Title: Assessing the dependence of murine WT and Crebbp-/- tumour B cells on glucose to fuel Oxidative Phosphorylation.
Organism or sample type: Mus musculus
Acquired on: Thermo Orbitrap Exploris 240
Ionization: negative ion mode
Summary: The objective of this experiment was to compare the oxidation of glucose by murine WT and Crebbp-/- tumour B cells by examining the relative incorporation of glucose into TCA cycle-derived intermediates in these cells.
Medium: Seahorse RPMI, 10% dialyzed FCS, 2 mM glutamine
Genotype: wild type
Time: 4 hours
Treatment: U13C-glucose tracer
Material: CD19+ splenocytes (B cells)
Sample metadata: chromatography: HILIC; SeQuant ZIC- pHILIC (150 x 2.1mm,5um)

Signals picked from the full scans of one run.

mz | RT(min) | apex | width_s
303.233 | 1.28 | 1.1e5 | 8
397.226 | 1.28 | 1.1e5 | 6
688.492 | 1.28 | 7.1e4 | 5
206.163 | 1.28 | 7.1e4 | 5
435.958 | 1.28 | 6.0e4 | 5
750.545 | 1.30 | 6.7e5 | 21
793.542 | 1.30 | 4.9e5 | 17
869.576 | 1.30 | 3.7e5 | 16
740.524 | 1.30 | 3.5e5 | 14
253.217 | 1.30 | 2.6e5 | 30
828.576 | 1.30 | 2.3e5 | 13
789.526 | 1.30 | 1.9e5 | 15
840.540 | 1.30 | 1.9e5 | 16
894.586 | 1.30 | 1.3e5 | 16
447.134 | 1.30 | 1.2e5 | 8
298.247 | 1.30 | 1.2e5 | 17
639.153 | 1.30 | 1.1e5 | 7
822.538 | 1.30 | 1.1e5 | 12
390.268 | 1.30 | 9.4e4 | 5
409.227 | 1.30 | 8.2e4 | 7
725.534 | 1.30 | 7.5e4 | 5
425.258 | 1.30 | 7.2e4 | 7
362.237 | 1.31 | 5.1e5 | 9
714.508 | 1.31 | 4.9e5 | 16
297.047 | 1.31 | 4.0e5 | 18
473.283 | 1.31 | 2.8e5 | 13
613.541 | 1.31 | 2.6e5 | 9
376.315 | 1.31 | 2.6e5 | 14
421.227 | 1.31 | 2.5e5 | 13
279.164 | 1.31 | 2.3e5 | 11
297.280 | 1.31 | 2.1e5 | 17
337.206 | 1.31 | 2.1e5 | 10
307.159 | 1.31 | 2.0e5 | 11
286.272 | 1.31 | 1.4e5 | 11
381.231 | 1.31 | 1.3e5 | 11
717.527 | 1.31 | 1.2e5 | 7
314.078 | 1.31 | 1.1e5 | 6
321.211 | 1.31 | 1.1e5 | 6
843.519 | 1.31 | 1.0e5 | 14
93.618 | 1.31 | 9.1e4 | 10
249.153 | 1.31 | 9.0e4 | 5
371.066 | 1.31 | 8.8e4 | 6
742.540 | 1.33 | 6.7e5 | 16
139.007 | 1.33 | 5.2e5 | 31
309.174 | 1.33 | 4.1e5 | 11
321.174 | 1.33 | 3.7e5 | 10
824.584 | 1.33 | 2.0e5 | 15
239.129 | 1.33 | 1.7e5 | 6
892.570 | 1.33 | 1.7e5 | 7
671.143 | 1.33 | 1.4e5 | 8
77.477 | 1.33 | 1.3e5 | 10
71.067 | 1.33 | 1.3e5 | 6
655.148 | 1.33 | 1.3e5 | 9
447.064 | 1.33 | 1.1e5 | 9
277.145 | 1.33 | 1.0e5 | 9
715.609 | 1.35 | 5.8e5 | 15
791.543 | 1.35 | 4.6e5 | 17
847.591 | 1.35 | 4.0e5 | 16
115.040 | 1.35 | 3.1e5 | 17
311.099 | 1.35 | 3.0e5 | 13
656.425 | 1.35 | 2.9e5 | 12
271.228 | 1.35 | 2.6e5 | 16
255.216 | 1.35 | 2.5e5 | 16
816.539 | 1.35 | 2.3e5 | 16
372.275 | 1.35 | 2.1e5 | 13
195.070 | 1.35 | 2.1e5 | 8
719.534 | 1.35 | 2.1e5 | 13
219.103 | 1.35 | 2.0e5 | 17
536.505 | 1.35 | 1.9e5 | 11
401.308 | 1.35 | 1.8e5 | 18
373.045 | 1.35 | 1.8e5 | 12
585.510 | 1.35 | 1.8e5 | 11
342.135 | 1.35 | 1.4e5 | 21
293.176 | 1.35 | 1.2e5 | 17
682.300 | 1.35 | 1.2e5 | 11
646.615 | 1.35 | 1.2e5 | 10
247.137 | 1.35 | 1.1e5 | 17
248.080 | 1.35 | 1.1e5 | 9
830.591 | 1.35 | 1.1e5 | 15
85.172 | 1.35 | 1.1e5 | 21
720.498 | 1.35 | 1.0e5 | 15
699.517 | 1.35 | 1.0e5 | 10
786.509 | 1.35 | 9.1e4 | 20
90.951 | 1.35 | 7.4e4 | 19
297.244 | 1.36 | 5.2e5 | 12
403.306 | 1.36 | 5.2e5 | 12
806.592 | 1.36 | 4.6e5 | 18
401.291 | 1.36 | 4.0e5 | 16
313.079 | 1.36 | 3.9e5 | 11
417.322 | 1.36 | 3.5e5 | 15
741.606 | 1.36 | 3.3e5 | 17
299.259 | 1.36 | 3.2e5 | 15
240.059 | 1.36 | 2.6e5 | 8
433.155 | 1.36 | 2.6e5 | 13
269.212 | 1.36 | 2.5e5 | 13
716.523 | 1.36 | 2.4e5 | 12
715.512 | 1.36 | 2.4e5 | 16
385.178 | 1.36 | 2.4e5 | 11
395.283 | 1.36 | 2.3e5 | 8
307.166 | 1.36 | 2.0e5 | 14
418.317 | 1.36 | 1.7e5 | 15
804.576 | 1.36 | 1.7e5 | 19
641.573 | 1.36 | 1.6e5 | 7
524.299 | 1.36 | 1.6e5 | 12
449.150 | 1.36 | 1.4e5 | 9
355.266 | 1.36 | 1.3e5 | 10
698.513 | 1.36 | 1.3e5 | 17
451.171 | 1.36 | 1.2e5 | 8
537.508 | 1.36 | 1.1e5 | 15
383.297 | 1.36 | 9.8e4 | 8
80.280 | 1.36 | 9.7e4 | 12
223.028 | 1.38 | 7.0e5 | 13
794.555 | 1.38 | 6.7e5 | 20
774.544 | 1.38 | 4.7e5 | 21
367.243 | 1.38 | 4.5e5 | 14
371.280 | 1.38 | 3.1e5 | 7
797.566 | 1.38 | 2.8e5 | 20
339.327 | 1.38 | 2.7e5 | 16
449.174 | 1.38 | 2.4e5 | 10
660.550 | 1.38 | 2.3e5 | 12
373.259 | 1.38 | 2.2e5 | 16
70.816 | 1.38 | 2.0e5 | 17
373.277 | 1.38 | 1.8e5 | 16
181.054 | 1.38 | 1.8e5 | 6
700.529 | 1.38 | 1.6e5 | 15
457.187 | 1.38 | 1.6e5 | 10
401.088 | 1.38 | 1.3e5 | 12
127.040 | 1.38 | 1.2e5 | 12
193.090 | 1.38 | 1.1e5 | 6
552.273 | 1.38 | 1.1e5 | 10
841.543 | 1.38 | 1.1e5 | 16
878.592 | 1.38 | 9.6e4 | 14
829.579 | 1.38 | 9.0e4 | 21
854.592 | 1.39 | 4.6e5 | 20
751.549 | 1.39 | 4.3e5 | 14
358.304 | 1.39 | 4.3e5 | 15
779.491 | 1.39 | 3.9e5 | 9
823.581 | 1.39 | 3.6e5 | 21
429.195 | 1.39 | 3.0e5 | 11
400.307 | 1.39 | 2.8e5 | 10
420.297 | 1.39 | 2.4e5 | 11
97.030 | 1.39 | 2.1e5 | 8
373.296 | 1.39 | 2.1e5 | 12
226.929 | 1.39 | 1.8e5 | 19
241.057 | 1.39 | 1.8e5 | 7
421.309 | 1.39 | 1.5e5 | 8
165.058 | 1.39 | 1.5e5 | 33
258.240 | 1.39 | 1.5e5 | 6
528.273 | 1.39 | 1.3e5 | 11
367.358 | 1.39 | 1.1e5 | 21
188.093 | 1.39 | 1.0e5 | 4
874.673 | 1.39 | 9.9e4 | 15
98.967 | 1.39 | 9.5e4 | 33
685.543 | 1.41 | 5.1e5 | 13
145.051 | 1.41 | 5.1e5 | 13
171.139 | 1.41 | 4.2e5 | 12
666.536 | 1.41 | 4.1e5 | 12
255.247 | 1.41 | 3.3e5 | 13
390.286 | 1.41 | 2.8e5 | 15
751.460 | 1.41 | 2.7e5 | 12
712.578 | 1.41 | 2.7e5 | 9
375.275 | 1.41 | 2.3e5 | 10
743.474 | 1.41 | 2.2e5 | 9
599.320 | 1.41 | 2.1e5 | 12
255.178 | 1.41 | 1.8e5 | 10
482.756 | 1.41 | 1.7e5 | 17
71.067 | 1.41 | 1.5e5 | 6
255.255 | 1.41 | 1.5e5 | 12
740.610 | 1.41 | 1.5e5 | 13
315.254 | 1.41 | 1.4e5 | 13
133.066 | 1.41 | 1.4e5 | 12
217.145 | 1.41 | 1.3e5 | 10
852.576 | 1.41 | 1.3e5 | 17
255.197 | 1.41 | 1.3e5 | 5
300.026 | 1.41 | 1.2e5 | 10
404.310 | 1.41 | 1.2e5 | 13
355.168 | 1.41 | 1.1e5 | 11
99.045 | 1.41 | 1.1e5 | 26
413.206 | 1.41 | 1.1e5 | 7
413.188 | 1.41 | 1.0e5 | 7
362.267 | 1.41 | 1.0e5 | 7
777.564 | 1.41 | 1.0e5 | 9
805.579 | 1.41 | 9.3e4 | 11
659.547 | 1.42 | 5.1e5 | 13
389.291 | 1.42 | 4.3e5 | 15
771.503 | 1.42 | 2.9e5 | 8
431.338 | 1.42 | 2.5e5 | 11
684.547 | 1.42 | 1.7e5 | 14
356.281 | 1.42 | 1.6e5 | 10
258.243 | 1.42 | 1.5e5 | 12
77.285 | 1.42 | 1.4e5 | 13
751.627 | 1.42 | 1.3e5 | 12
80.400 | 1.42 | 1.1e5 | 12
393.287 | 1.42 | 1.1e5 | 12
393.269 | 1.42 | 9.9e4 | 9
224.028 | 1.42 | 9.9e4 | 14
717.616 | 1.42 | 8.3e4 | 6
255.245 | 1.44 | 6.7e5 | 13
763.561 | 1.44 | 6.2e5 | 17
255.219 | 1.44 | 4.0e5 | 17
